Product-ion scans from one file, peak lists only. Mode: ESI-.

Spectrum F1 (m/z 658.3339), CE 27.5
59.0125 | 100; 78.9578 | 4
80.9638 | 3; 141.0159 | 76
152.9950 | 2; 171.0052 | 2
277.2170 | 5; 502.2958 | 3
577.2668 | 6

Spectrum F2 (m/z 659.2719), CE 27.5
71.0125 | 7; 78.9576 | 8
79.9560 | 8; 80.9639 | 51
94.9796 | 13; 164.9854 | 10
225.0070 | 19; 299.0434 | 8
577.2684 | 100; 578.2719 | 14

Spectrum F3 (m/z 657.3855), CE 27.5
59.0125 | 12; 96.9589 | 15
136.0521 | 52; 150.0676 | 11
165.0913 | 59; 191.0556 | 12
329.2333 | 35; 477.3231 | 11
495.3305 | 39; 657.3860 | 100

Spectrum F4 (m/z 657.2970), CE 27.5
59.0125 | 23; 71.0126 | 18
89.0230 | 16; 96.9590 | 16
101.0230 | 12; 191.0551 | 12
209.1177 | 100; 227.1284 | 23
397.1347 | 49; 415.1460 | 28

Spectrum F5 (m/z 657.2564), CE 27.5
122.0600 | 9; 132.0445 | 61
152.0708 | 21; 209.1176 | 53
210.1212 | 25; 239.1185 | 10
241.0979 | 57; 256.1215 | 35
297.1243 | 25; 315.1350 | 100

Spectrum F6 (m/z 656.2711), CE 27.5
59.0125 | 22; 87.0438 | 22
135.0441 | 29; 148.0519 | 59
155.1068 | 93; 178.0502 | 43
199.0968 | 63; 283.1185 | 28
312.1238 | 99; 656.2713 | 100

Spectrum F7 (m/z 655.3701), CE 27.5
59.0125 | 13; 96.9589 | 11
136.0521 | 41; 165.0912 | 52
185.1178 | 8; 209.1178 | 47
327.2177 | 27; 475.3057 | 11
493.3150 | 43; 655.3710 | 100

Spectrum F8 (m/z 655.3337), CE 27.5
59.0125 | 49; 71.0125 | 9
73.0282 | 6; 93.0335 | 5
101.0233 | 5; 153.0910 | 9
205.1227 | 7; 209.1177 | 100
227.1283 | 19; 655.3355 | 58

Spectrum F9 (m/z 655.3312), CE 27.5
59.0125 | 100; 61.9869 | 4
141.0159 | 55; 209.1182 | 6
211.1331 | 4; 275.0616 | 4
277.2164 | 3; 339.0005 | 3
391.1969 | 2

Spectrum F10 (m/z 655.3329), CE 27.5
59.0125 | 100; 101.0082 | 3
141.0159 | 63; 209.1174 | 3
257.0510 | 3; 275.0615 | 12
391.1965 | 6; 535.2742 | 12
536.2777 | 4; 595.2975 | 4

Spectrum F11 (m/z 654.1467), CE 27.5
199.0392 | 5; 241.0138 | 6
243.0295 | 5; 270.0169 | 8
271.0246 | 55; 299.0195 | 100
300.0254 | 13; 504.0901 | 5
505.0991 | 5; 654.1465 | 58

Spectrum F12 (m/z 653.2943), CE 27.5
59.0125 | 31; 71.0125 | 16
101.0233 | 12; 163.1120 | 12
171.1018 | 51; 207.1021 | 30
209.1176 | 100; 225.1128 | 22
417.2295 | 15; 635.3068 | 23

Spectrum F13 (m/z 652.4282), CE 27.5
59.0125 | 8; 73.0281 | 4
87.0439 | 5; 88.0392 | 4
96.9589 | 6; 131.0704 | 8
160.0971 | 5; 191.0555 | 10
417.2847 | 10; 652.4270 | 100

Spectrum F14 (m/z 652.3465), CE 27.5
59.0125 | 3; 78.9577 | 100
96.9684 | 9; 152.9949 | 17
171.0055 | 19; 207.1020 | 3
209.1178 | 6; 268.0958 | 3
635.3087 | 2; 652.3466 | 52

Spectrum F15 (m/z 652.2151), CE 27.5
59.0125 | 31; 134.0602 | 18
265.0980 | 11; 277.0981 | 8
293.0931 | 42; 305.0925 | 11
500.1817 | 11; 544.1722 | 100
545.1746 | 14; 576.1985 | 17

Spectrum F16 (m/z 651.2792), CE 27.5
59.0125 | 88; 71.0123 | 35
85.0282 | 20; 171.1013 | 100
191.0557 | 30; 207.1021 | 66
209.1173 | 30; 225.1126 | 31
597.2918 | 21; 615.2985 | 50

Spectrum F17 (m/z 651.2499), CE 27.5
59.0125 | 100; 71.0126 | 60
89.0231 | 37; 101.0232 | 41
113.0232 | 27; 119.0341 | 18
191.0554 | 17; 547.2395 | 52
565.2508 | 38; 607.2579 | 19

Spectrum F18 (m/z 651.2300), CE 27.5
99.0076 | 16; 136.0157 | 69
136.0760 | 18; 151.0393 | 100
164.0710 | 27; 263.0796 | 18
355.1664 | 17; 357.1344 | 78
399.1561 | 41; 633.2579 | 30

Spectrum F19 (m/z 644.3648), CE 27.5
59.0125 | 74; 71.0125 | 47
73.0282 | 53; 83.0126 | 16
89.0232 | 9; 101.0233 | 45
113.0234 | 13; 209.1176 | 11
227.1284 | 9; 644.3658 | 100

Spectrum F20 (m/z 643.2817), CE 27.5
59.0125 | 26; 71.0126 | 19
96.9590 | 29; 101.0232 | 17
201.1126 | 100; 209.1175 | 90
227.1293 | 26; 305.1074 | 23
397.1349 | 50; 415.1449 | 46

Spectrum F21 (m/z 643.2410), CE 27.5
59.0125 | 9; 122.0600 | 8
132.0444 | 12; 136.0758 | 10
214.1230 | 11; 241.0979 | 10
242.1055 | 15; 257.1292 | 85
301.1192 | 100; 341.1143 | 10

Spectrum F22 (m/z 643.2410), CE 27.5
122.0601 | 13; 132.0445 | 20
136.0758 | 12; 152.0707 | 14
176.0345 | 21; 214.1231 | 11
242.1055 | 16; 257.1293 | 83
301.1192 | 100; 341.1140 | 43

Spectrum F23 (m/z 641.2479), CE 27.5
71.0125 | 13; 79.9560 | 71
80.9639 | 83; 94.9796 | 20
96.9589 | 21; 164.9855 | 15
225.0069 | 33; 471.1539 | 100
527.1805 | 13; 641.2473 | 36

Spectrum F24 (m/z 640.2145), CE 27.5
59.0125 | 77; 134.0601 | 54
191.0556 | 21; 281.0930 | 78
293.0935 | 56; 428.1620 | 20
488.1824 | 100; 520.2083 | 37
532.1727 | 59; 564.1984 | 98

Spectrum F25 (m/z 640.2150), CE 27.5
59.0125 | 80; 134.0601 | 64
281.0932 | 66; 293.0930 | 43
428.1613 | 25; 460.1876 | 33
488.1827 | 52; 520.2087 | 79
532.1727 | 27; 564.1986 | 100

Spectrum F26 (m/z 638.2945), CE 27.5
59.0125 | 7; 78.9577 | 100
96.9684 | 5; 169.1225 | 4
171.0055 | 57; 183.1383 | 12
245.1393 | 5; 252.1603 | 5
299.1864 | 11; 466.2804 | 4

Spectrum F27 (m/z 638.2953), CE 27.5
59.0125 | 2; 78.9578 | 100
96.9684 | 5; 169.1225 | 3
171.0056 | 71; 209.1177 | 5
227.1285 | 10; 257.1756 | 3
299.1864 | 13; 466.2806 | 3

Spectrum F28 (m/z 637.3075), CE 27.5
59.0125 | 38; 71.0125 | 73
101.0232 | 13; 109.0648 | 38
163.1117 | 21; 207.1020 | 100
209.1179 | 13; 225.1127 | 58
253.0928 | 25; 461.2021 | 22

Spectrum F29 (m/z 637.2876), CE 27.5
71.0125 | 6; 79.9559 | 7
80.9639 | 48; 94.9796 | 13
152.9850 | 8; 164.9854 | 9
225.0070 | 16; 299.0447 | 7
555.2840 | 100; 556.2861 | 16

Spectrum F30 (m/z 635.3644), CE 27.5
59.0125 | 35; 71.0126 | 3
72.9917 | 2; 83.0488 | 3
88.9865 | 2; 171.1018 | 9
191.0546 | 3; 209.1177 | 100
210.1209 | 5; 227.1284 | 10

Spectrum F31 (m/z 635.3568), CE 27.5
61.9869 | 3; 78.9578 | 24
152.9949 | 28; 171.1018 | 100
172.1051 | 4; 253.2175 | 24
307.0952 | 3; 399.1425 | 75
400.1469 | 7; 635.3563 | 20

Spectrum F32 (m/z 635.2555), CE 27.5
59.0125 | 100; 71.0125 | 70
73.0282 | 25; 85.0282 | 25
89.0232 | 36; 101.0232 | 39
113.0233 | 56; 161.0447 | 18
531.2451 | 74; 549.2545 | 47

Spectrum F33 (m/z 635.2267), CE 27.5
71.0126 | 7; 79.9561 | 7
80.9639 | 53; 94.9796 | 11
148.9905 | 5; 152.9851 | 5
164.9854 | 10; 225.0070 | 19
577.2687 | 100; 578.2704 | 14

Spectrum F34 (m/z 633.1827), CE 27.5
59.0125 | 16; 96.9589 | 18
107.0127 | 21; 151.0027 | 75
152.0107 | 17; 169.0133 | 18
178.9978 | 100; 397.0925 | 21
429.1188 | 46; 633.1809 | 100

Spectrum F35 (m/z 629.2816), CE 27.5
59.0125 | 63; 83.0125 | 12
121.0284 | 41; 164.0470 | 100
179.0705 | 52; 197.0813 | 20
227.1283 | 39; 287.1498 | 14
341.0688 | 11; 629.2819 | 77

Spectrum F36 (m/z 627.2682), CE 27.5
59.0125 | 5; 71.0126 | 3
78.9579 | 3; 96.9589 | 100
173.0450 | 2; 209.1178 | 4
291.0399 | 3; 293.2126 | 3
351.0614 | 4; 354.0990 | 2

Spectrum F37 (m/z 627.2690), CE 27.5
71.0125 | 8; 79.9560 | 14
80.9639 | 62; 94.9796 | 14
135.0441 | 10; 164.9855 | 12
179.0340 | 9; 191.0552 | 8
225.0069 | 22; 627.2691 | 100

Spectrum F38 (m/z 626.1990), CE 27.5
59.0125 | 35; 134.0601 | 27
212.1079 | 12; 255.1136 | 35
267.1138 | 27; 402.1824 | 15
446.1740 | 7; 462.2021 | 11
506.1930 | 100; 507.1956 | 17

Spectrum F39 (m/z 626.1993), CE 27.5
59.0125 | 45; 134.0601 | 42
212.1073 | 13; 255.1135 | 45
267.1140 | 37; 402.1812 | 34
462.2028 | 45; 506.1930 | 100
507.1977 | 14; 538.2198 | 23

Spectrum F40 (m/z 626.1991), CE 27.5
59.0125 | 62; 80.9639 | 51
134.0601 | 91; 138.0550 | 29
192.0660 | 45; 307.1086 | 40
339.1349 | 100; 367.1298 | 53
399.1554 | 45; 506.1917 | 22

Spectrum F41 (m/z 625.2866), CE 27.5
59.0125 | 20; 71.0125 | 11
119.0492 | 100; 134.0362 | 13
137.0963 | 12; 155.1069 | 56
163.0392 | 62; 199.0966 | 13
507.1857 | 10; 625.2853 | 58

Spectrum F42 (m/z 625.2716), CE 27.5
59.0125 | 21; 71.0125 | 15
83.0489 | 7; 89.0231 | 13
101.0232 | 13; 209.1176 | 100
210.1210 | 6; 227.1284 | 18
397.1347 | 28; 415.1455 | 16

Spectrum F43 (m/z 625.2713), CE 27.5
59.0125 | 19; 71.0125 | 13
89.0232 | 15; 101.0233 | 11
113.0233 | 5; 209.1177 | 100
210.1214 | 5; 227.1285 | 18
397.1350 | 24; 415.1459 | 17

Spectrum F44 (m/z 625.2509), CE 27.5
59.0125 | 58; 80.9639 | 22
119.0492 | 43; 134.0363 | 61
137.0234 | 19; 155.1067 | 22
163.0393 | 24; 178.0263 | 38
193.0499 | 100; 625.2537 | 70

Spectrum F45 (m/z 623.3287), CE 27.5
59.0126 | 19; 71.0126 | 9
101.0233 | 6; 176.0107 | 21
191.0343 | 25; 191.0551 | 9
357.2645 | 7; 375.2751 | 100
376.2781 | 11; 579.3378 | 18

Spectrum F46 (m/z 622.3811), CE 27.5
59.0125 | 22; 71.0125 | 10
109.0648 | 15; 131.0703 | 9
207.1020 | 31; 225.1127 | 22
300.0278 | 12; 397.1349 | 12
415.1460 | 9; 622.3805 | 100

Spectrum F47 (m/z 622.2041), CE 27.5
59.0125 | 100; 71.0125 | 32
134.0602 | 38; 223.1334 | 44
224.1368 | 27; 295.1085 | 34
442.1761 | 25; 502.1981 | 87
546.1883 | 80; 579.3382 | 54

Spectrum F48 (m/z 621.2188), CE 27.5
59.0125 | 16; 71.0125 | 8
137.0234 | 11; 151.0026 | 21
166.0263 | 59; 181.0499 | 80
284.0328 | 9; 387.1082 | 18
417.1554 | 100; 418.1590 | 14

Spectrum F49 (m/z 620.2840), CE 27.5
59.0125 | 2; 78.9577 | 100
96.9685 | 5; 169.1225 | 4
171.0055 | 72; 171.1018 | 5

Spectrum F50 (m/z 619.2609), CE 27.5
59.0125 | 100; 71.0126 | 62
101.0233 | 54; 113.0233 | 31
151.0027 | 38; 178.9981 | 31
353.0662 | 82; 515.2488 | 46
533.2582 | 39; 601.1555 | 70

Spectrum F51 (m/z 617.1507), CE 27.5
107.0126 | 14; 151.0027 | 35
169.0133 | 10; 174.0312 | 18
178.9978 | 46; 336.0276 | 12
337.0352 | 100; 338.0388 | 12
395.0769 | 31; 617.1495 | 16

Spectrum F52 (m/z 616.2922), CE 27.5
79.9560 | 2; 96.9588 | 100

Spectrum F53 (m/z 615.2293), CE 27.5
59.0126 | 5; 96.9589 | 6
108.0206 | 57; 109.0285 | 28
152.0106 | 72; 153.0185 | 26
155.1069 | 25; 199.0967 | 7
497.1665 | 19; 615.2295 | 100

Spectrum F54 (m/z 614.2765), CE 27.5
79.9561 | 3; 96.9589 | 100

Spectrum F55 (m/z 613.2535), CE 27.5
96.9589 | 100; 98.9546 | 4
305.1064 | 62; 306.1103 | 7
307.1074 | 3

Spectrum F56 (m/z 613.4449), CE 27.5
155.1068 | 9; 171.1016 | 4
183.1019 | 51; 238.0814 | 4
277.2172 | 12; 295.2277 | 100
296.2312 | 7; 317.2097 | 32
361.2001 | 5; 613.4441 | 42

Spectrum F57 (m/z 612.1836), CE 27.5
59.0125 | 46; 123.0313 | 17
134.0601 | 100; 138.0550 | 66
146.0602 | 31; 279.1137 | 18
281.1293 | 98; 341.1501 | 48
506.1928 | 30; 524.2035 | 75

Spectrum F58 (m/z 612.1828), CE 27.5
59.0125 | 52; 123.0314 | 18
134.0601 | 100; 138.0550 | 61
146.0602 | 24; 279.1140 | 15
281.1293 | 75; 341.1505 | 40
506.1927 | 21; 524.2036 | 52

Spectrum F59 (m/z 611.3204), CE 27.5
59.0124 | 49; 78.9578 | 86
152.9945 | 100; 173.0447 | 30
191.0547 | 33; 195.1382 | 31
209.1180 | 29; 241.0113 | 28
277.2168 | 24; 295.2280 | 73

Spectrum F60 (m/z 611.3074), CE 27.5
59.0125 | 43; 71.0125 | 5
139.1119 | 20; 153.0911 | 7
181.1226 | 6; 183.1019 | 24
191.0555 | 5; 205.1228 | 7
225.1127 | 9; 611.3073 | 100

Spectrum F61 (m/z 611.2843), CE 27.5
78.9577 | 59; 96.9684 | 11
152.9948 | 63; 195.1384 | 18
223.0003 | 8; 241.0115 | 22
277.2173 | 17; 295.2276 | 53
315.0482 | 12; 611.2828 | 100

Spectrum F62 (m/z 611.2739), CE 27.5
59.0125 | 7; 71.0126 | 13
79.9560 | 10; 80.9639 | 70
94.9797 | 16; 148.9905 | 7
152.9853 | 7; 164.9855 | 12
225.0071 | 18; 611.2731 | 100

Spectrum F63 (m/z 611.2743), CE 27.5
71.0126 | 2; 78.9577 | 11
79.9561 | 3; 96.9589 | 100
96.9681 | 18; 98.0235 | 4
277.2172 | 5; 351.0605 | 3

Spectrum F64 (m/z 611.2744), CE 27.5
59.0125 | 10; 71.0126 | 13
78.9846 | 6; 79.9560 | 11
80.9639 | 67; 94.9796 | 16
152.9849 | 8; 164.9855 | 12
225.0070 | 21; 611.2733 | 100

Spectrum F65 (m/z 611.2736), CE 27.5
59.0125 | 6; 71.0126 | 3
78.9577 | 12; 79.9561 | 3
96.9588 | 100; 96.9681 | 18
118.9655 | 3; 277.2168 | 12
291.0394 | 3; 351.0618 | 7

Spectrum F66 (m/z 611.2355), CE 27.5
59.0125 | 12; 135.0441 | 100
136.0476 | 3; 179.0341 | 18
191.0554 | 9; 227.1284 | 5
287.1497 | 4; 339.1089 | 4
567.2447 | 24; 568.2477 | 4

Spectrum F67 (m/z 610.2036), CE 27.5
59.0125 | 58; 78.9578 | 62
134.0602 | 14; 135.0441 | 100
173.0448 | 18; 177.0185 | 15
179.0342 | 63; 191.0554 | 33
283.1082 | 17; 534.1879 | 46

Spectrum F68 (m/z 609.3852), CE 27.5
59.0125 | 100; 71.0125 | 13
80.9639 | 14; 85.0281 | 8
87.0074 | 7; 93.0333 | 7
173.0447 | 12; 191.0555 | 14
489.3430 | 42; 507.3531 | 14

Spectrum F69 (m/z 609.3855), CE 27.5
59.0125 | 100; 71.0125 | 10
85.0283 | 10; 87.0076 | 7
93.0333 | 18; 135.0442 | 13
173.0446 | 18; 179.0341 | 9
191.0554 | 35; 489.3435 | 36

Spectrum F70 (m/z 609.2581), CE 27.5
59.0125 | 6; 71.0125 | 9
78.9846 | 6; 79.9561 | 11
80.9639 | 70; 94.9796 | 18
152.9852 | 7; 164.9854 | 12
225.0071 | 18; 609.2583 | 100

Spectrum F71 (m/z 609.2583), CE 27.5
71.0126 | 9; 78.9846 | 6
79.9561 | 16; 80.9639 | 75
94.9796 | 17; 148.9906 | 6
152.9851 | 9; 164.9853 | 11
225.0070 | 19; 609.2585 | 100

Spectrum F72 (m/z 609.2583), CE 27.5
71.0125 | 9; 78.9846 | 6
79.9561 | 11; 80.9639 | 66
94.9796 | 15; 148.9904 | 5
152.9851 | 8; 164.9854 | 11
225.0068 | 19; 609.2583 | 100

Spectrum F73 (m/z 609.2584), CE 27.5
71.0125 | 9; 78.9846 | 7
79.9560 | 14; 80.9639 | 81
94.9796 | 20; 122.9746 | 7
152.9851 | 8; 164.9854 | 14
225.0069 | 23; 609.2583 | 100

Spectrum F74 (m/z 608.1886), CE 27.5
59.0125 | 37; 108.0444 | 11
134.0602 | 34; 136.0758 | 13
152.0708 | 12; 162.0916 | 18
180.0658 | 27; 460.1879 | 41
520.2088 | 100; 521.2121 | 16

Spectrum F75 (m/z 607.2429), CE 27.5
71.0126 | 8; 78.9846 | 7
79.9560 | 16; 80.9639 | 77
94.9796 | 17; 148.9904 | 6
152.9852 | 8; 164.9855 | 13
225.0069 | 19; 607.2426 | 100

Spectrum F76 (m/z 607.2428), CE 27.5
61.9870 | 8; 71.0125 | 9
79.9560 | 17; 80.9639 | 72
94.9796 | 17; 148.9906 | 6
152.9848 | 6; 164.9854 | 12
225.0069 | 18; 607.2422 | 100

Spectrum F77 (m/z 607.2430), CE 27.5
61.9870 | 24; 71.0125 | 9
78.9846 | 7; 79.9561 | 18
80.9639 | 73; 94.9796 | 17
152.9852 | 8; 164.9854 | 12
225.0069 | 18; 607.2428 | 100

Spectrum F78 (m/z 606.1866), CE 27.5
50.9550 | 5; 59.0126 | 9
120.0114 | 100; 174.9878 | 5
319.3167 | 5; 413.0215 | 6
447.3801 | 6; 562.1951 | 21

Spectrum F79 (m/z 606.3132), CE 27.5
61.9870 | 100; 80.9639 | 3

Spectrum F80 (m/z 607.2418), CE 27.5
59.0125 | 21; 71.0125 | 18
79.9561 | 12; 80.9639 | 73
94.9797 | 16; 164.9855 | 13
209.1178 | 27; 225.0070 | 21
397.1348 | 14; 607.2424 | 100

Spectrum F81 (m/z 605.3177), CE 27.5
59.0125 | 66; 61.9870 | 19
71.0125 | 10; 101.0232 | 10
165.1275 | 12; 209.1177 | 36
253.0925 | 33; 291.1967 | 55
309.2071 | 100; 310.2103 | 11

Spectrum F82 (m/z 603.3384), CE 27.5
59.0125 | 44; 75.0075 | 3
83.0491 | 5; 96.9588 | 3
171.1019 | 8; 209.1176 | 100
210.1218 | 5; 227.1287 | 10
289.1810 | 5; 307.1905 | 5

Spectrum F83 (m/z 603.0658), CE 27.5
79.9561 | 3; 96.9589 | 100

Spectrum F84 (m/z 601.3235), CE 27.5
87.0075 | 100; 88.0027 | 12
277.2175 | 6

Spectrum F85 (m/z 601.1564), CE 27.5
107.0127 | 17; 125.0235 | 17
151.0027 | 73; 152.0106 | 21
178.9978 | 100; 215.0709 | 28
353.0666 | 24; 379.0824 | 17
397.0927 | 44; 601.1564 | 69

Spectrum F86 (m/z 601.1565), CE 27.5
107.0127 | 23; 125.0234 | 18
151.0027 | 79; 152.0107 | 24
169.0135 | 13; 178.9978 | 100
215.0708 | 31; 353.0663 | 22
397.0924 | 46; 601.1560 | 63

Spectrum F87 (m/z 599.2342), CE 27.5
59.0125 | 23; 93.0333 | 11
108.0205 | 26; 123.0441 | 13
137.0234 | 13; 152.0106 | 58
167.0341 | 100; 227.1284 | 13
287.1498 | 12; 599.2341 | 19

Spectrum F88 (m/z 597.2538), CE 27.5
59.0125 | 11; 87.0439 | 7
101.0230 | 5; 137.0961 | 14
155.1068 | 80; 191.0554 | 8
191.1070 | 7; 199.0969 | 34
241.1079 | 14; 597.2548 | 100

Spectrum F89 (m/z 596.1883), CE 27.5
59.0126 | 28; 132.0445 | 13
134.0602 | 32; 257.1292 | 15
269.1294 | 10; 279.1136 | 14
404.1982 | 16; 448.1875 | 10
508.2087 | 100; 509.2104 | 14

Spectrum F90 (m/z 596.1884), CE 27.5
59.0125 | 28; 132.0444 | 12
134.0601 | 32; 257.1294 | 15
279.1138 | 14; 281.1290 | 10
404.1978 | 16; 448.1875 | 12
508.2084 | 100; 509.2113 | 15

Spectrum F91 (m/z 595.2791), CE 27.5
71.0125 | 6; 78.9846 | 6
79.9560 | 11; 80.9639 | 67
94.9795 | 15; 122.9747 | 6
152.9854 | 7; 164.9854 | 12
225.0069 | 18; 595.2789 | 100

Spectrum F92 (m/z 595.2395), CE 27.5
59.0125 | 20; 73.0282 | 4
83.0125 | 5; 119.0491 | 100
163.0392 | 69; 191.0553 | 5
227.1283 | 12; 287.1501 | 5
431.1919 | 5; 595.2390 | 31

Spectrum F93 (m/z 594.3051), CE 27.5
78.9578 | 100; 93.0334 | 3
96.9684 | 9; 152.9949 | 15
171.0055 | 19; 173.0446 | 5
191.0555 | 4; 268.0954 | 3
594.3045 | 54

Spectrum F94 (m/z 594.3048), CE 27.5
59.0126 | 3; 78.9577 | 100
93.0334 | 2; 96.9684 | 9
152.9949 | 18; 171.0055 | 21
173.0448 | 3; 191.0553 | 3
268.0952 | 4; 594.3045 | 54

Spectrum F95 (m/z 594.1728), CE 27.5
59.0125 | 47; 61.9870 | 12
134.0601 | 32; 212.1075 | 13
255.1137 | 38; 267.1137 | 34
402.1822 | 19; 446.1717 | 12
506.1930 | 100; 507.1969 | 14

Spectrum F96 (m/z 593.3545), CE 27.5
59.0125 | 24; 71.0126 | 6
78.9577 | 100; 96.9684 | 9
135.0442 | 6; 152.9948 | 17
171.0055 | 19; 173.0449 | 9
191.0553 | 14; 207.0501 | 7

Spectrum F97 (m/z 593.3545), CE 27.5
59.0125 | 100; 71.0125 | 24
78.9578 | 30; 85.0282 | 23
135.0443 | 24; 173.0448 | 24
181.0498 | 70; 191.0555 | 24
207.0504 | 38; 489.3421 | 28

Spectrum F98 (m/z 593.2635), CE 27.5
59.0125 | 7; 71.0125 | 7
79.9560 | 29; 80.9639 | 50
94.9796 | 11; 122.9747 | 5
152.9854 | 6; 164.9854 | 9
225.0069 | 17; 593.2632 | 100

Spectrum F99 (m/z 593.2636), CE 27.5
71.0126 | 6; 79.9561 | 33
80.9639 | 55; 94.9796 | 13
122.9747 | 5; 148.9903 | 5
152.9854 | 6; 164.9854 | 9
225.0070 | 19; 593.2634 | 100

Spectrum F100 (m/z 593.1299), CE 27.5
80.9639 | 3; 121.0284 | 100
122.0316 | 4; 165.0184 | 4
181.0651 | 3; 209.0449 | 57
210.0484 | 3; 505.1135 | 3
549.1036 | 6; 593.1299 | 9

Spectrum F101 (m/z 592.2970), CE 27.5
61.9870 | 100; 80.9638 | 6

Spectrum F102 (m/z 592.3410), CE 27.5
78.9577 | 43; 96.9684 | 8
152.9948 | 100; 171.0054 | 4
279.2328 | 59; 280.2359 | 5
433.2362 | 14; 592.3406 | 10

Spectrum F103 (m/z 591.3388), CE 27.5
59.0125 | 100; 71.0125 | 23
85.0282 | 14; 101.0232 | 14
113.0233 | 12; 119.0491 | 11
135.0442 | 58; 179.0341 | 36
191.0553 | 15; 487.3279 | 27

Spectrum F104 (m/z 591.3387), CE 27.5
59.0125 | 100; 61.9870 | 66
71.0126 | 22; 85.0283 | 14
101.0232 | 18; 113.0234 | 11
135.0442 | 18; 179.0342 | 13
487.3276 | 39; 505.3390 | 18

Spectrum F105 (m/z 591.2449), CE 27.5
59.0125 | 15; 61.9870 | 10
71.0125 | 3; 135.0441 | 95
136.0473 | 4; 179.0341 | 100
180.0374 | 5; 191.0551 | 3
487.3282 | 4; 591.2444 | 21

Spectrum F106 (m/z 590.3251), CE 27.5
75.0074 | 16; 78.9577 | 49
96.9684 | 8; 152.9948 | 100
171.0056 | 3; 277.2171 | 45
278.2205 | 4; 279.2329 | 10
431.2198 | 11; 590.3257 | 10

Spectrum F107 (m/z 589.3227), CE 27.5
75.0074 | 100

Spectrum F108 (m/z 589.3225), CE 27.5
59.0125 | 79; 61.9871 | 42
71.0125 | 19; 101.0232 | 19
171.1013 | 28; 209.1173 | 17
235.1692 | 56; 253.0926 | 50
275.2016 | 80; 293.2120 | 100

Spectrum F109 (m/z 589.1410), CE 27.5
59.0125 | 38; 71.0127 | 20
73.0283 | 9; 85.0282 | 9
96.9588 | 32; 101.0233 | 16
107.0490 | 18; 113.0232 | 10
179.0341 | 100; 191.0554 | 16

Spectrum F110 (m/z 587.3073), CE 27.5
59.0125 | 100; 71.0126 | 27
73.0283 | 10; 85.0283 | 11
89.0231 | 9; 101.0233 | 19
113.0233 | 13; 483.2960 | 13
501.3102 | 8; 544.2749 | 9

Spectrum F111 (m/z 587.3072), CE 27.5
59.0125 | 100; 71.0125 | 19
73.0281 | 11; 85.0281 | 8
89.0233 | 8; 96.9587 | 9
101.0232 | 11; 113.0232 | 18
483.2967 | 19; 587.3068 | 16

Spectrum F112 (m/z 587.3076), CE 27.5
59.0125 | 22; 71.0125 | 7
121.1015 | 7; 185.1170 | 9
221.1545 | 12; 236.1044 | 8
253.0927 | 18; 291.1965 | 100
292.1999 | 9; 527.2877 | 7

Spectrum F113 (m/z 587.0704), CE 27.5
59.0125 | 2; 79.9560 | 3
96.9589 | 100

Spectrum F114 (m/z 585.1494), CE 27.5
79.9561 | 2; 96.9588 | 100

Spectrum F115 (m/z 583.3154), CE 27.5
71.0124 | 8; 78.9846 | 7
79.9560 | 10; 80.9639 | 62
94.9796 | 13; 134.9748 | 6
152.9851 | 5; 164.9855 | 8
225.0067 | 18; 583.3158 | 100

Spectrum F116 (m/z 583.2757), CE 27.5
59.0125 | 100; 71.0126 | 27
89.0232 | 14; 101.0232 | 18
113.0233 | 11; 119.0489 | 15
135.0439 | 11; 173.0447 | 15
191.0550 | 13; 539.2845 | 49

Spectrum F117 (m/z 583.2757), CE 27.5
59.0125 | 76; 71.0125 | 22
73.0280 | 13; 96.9588 | 11
99.0439 | 100; 101.0233 | 16
173.0450 | 14; 191.0551 | 15
285.1238 | 14; 539.2862 | 27

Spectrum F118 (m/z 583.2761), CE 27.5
59.0125 | 18; 71.0126 | 12
73.0282 | 6; 85.0282 | 5
101.0232 | 6; 137.0962 | 15
155.1069 | 73; 199.0971 | 13
539.2854 | 7; 583.2758 | 100

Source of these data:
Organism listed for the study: Vachellia farnesiana
Acquired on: Q Exactive
Dataset: Reference metabolome of Vachellia farnesiana, several tissues, redundant spectra removed
